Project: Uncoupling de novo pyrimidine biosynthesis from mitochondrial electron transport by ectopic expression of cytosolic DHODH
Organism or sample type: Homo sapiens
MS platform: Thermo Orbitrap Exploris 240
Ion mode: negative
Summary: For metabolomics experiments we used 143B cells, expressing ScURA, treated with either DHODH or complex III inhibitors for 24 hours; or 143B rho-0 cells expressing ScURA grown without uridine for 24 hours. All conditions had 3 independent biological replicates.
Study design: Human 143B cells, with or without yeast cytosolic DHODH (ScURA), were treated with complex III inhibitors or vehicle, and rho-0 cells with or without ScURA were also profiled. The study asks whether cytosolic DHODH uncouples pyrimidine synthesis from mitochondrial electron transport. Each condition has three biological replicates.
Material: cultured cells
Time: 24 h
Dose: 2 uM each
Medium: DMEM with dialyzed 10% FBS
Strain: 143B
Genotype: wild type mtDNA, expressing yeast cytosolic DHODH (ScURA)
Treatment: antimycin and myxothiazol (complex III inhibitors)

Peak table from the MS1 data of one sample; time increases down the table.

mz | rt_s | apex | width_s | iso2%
462.989 | 397 | 1.2e5 | 23 | -
102.056 | 397 | 1.1e5 | 13 | -
730.001 | 397 | 1.1e5 | 5 | -
517.989 | 397 | 1.0e5 | 15 | -
121.029 | 397 | 8.2e4 | 9 | -
68.996 | 398 | 1.2e6 | 21 | -
87.009 | 398 | 7.4e5 | 52 | -
838.671 | 398 | 1.5e5 | 28 | -
804.667 | 398 | 9.4e4 | 8 | -
197.155 | 398 | 5.1e4 | 8 | -
233.078 | 398 | 3.6e5 | 8 | -
281.078 | 398 | 2.1e5 | 10 | -
694.667 | 398 | 2.0e5 | 16 | -
695.998 | 398 | 1.7e5 | 24 | -
766.669 | 398 | 1.0e5 | 12 | -
839.338 | 398 | 1.0e5 | 7 | -
624.994 | 398 | 8.2e4 | 8 | -
166.994 | 398 | 6.0e4 | 9 | -
289.070 | 399 | 1.7e5 | 11 | -
232.094 | 399 | 1.0e5 | 13 | -
215.129 | 399 | 7.9e4 | 12 | -
90.028 | 399 | 7.7e4 | 7 | -
819.008 | 399 | 7.5e4 | 8 | -
127.040 | 399 | 6.9e4 | 10 | -
202.083 | 399 | 6.1e4 | 7 | -
164.039 | 400 | 8.6e5 | 7 | -
837.340 | 400 | 1.5e5 | 21 | -
551.326 | 400 | 9.4e4 | 8 | -
200.015 | 400 | 7.3e4 | 7 | -
103.999 | 400 | 5.6e4 | 7 | -
273.120 | 401 | 2.8e5 | 11 | -
369.098 | 401 | 8.5e4 | 7 | -
161.057 | 401 | 8.1e4 | 13 | -
464.986 | 401 | 5.9e4 | 8 | -
70.946 | 402 | 9.1e5 | 22 | -
181.072 | 402 | 5.0e5 | 7 | -
202.072 | 402 | 8.2e4 | 7 | -
188.068 | 402 | 7.5e4 | 8 | -
173.045 | 402 | 6.4e4 | 8 | -
60.986 | 403 | 2.2e5 | 5 | -
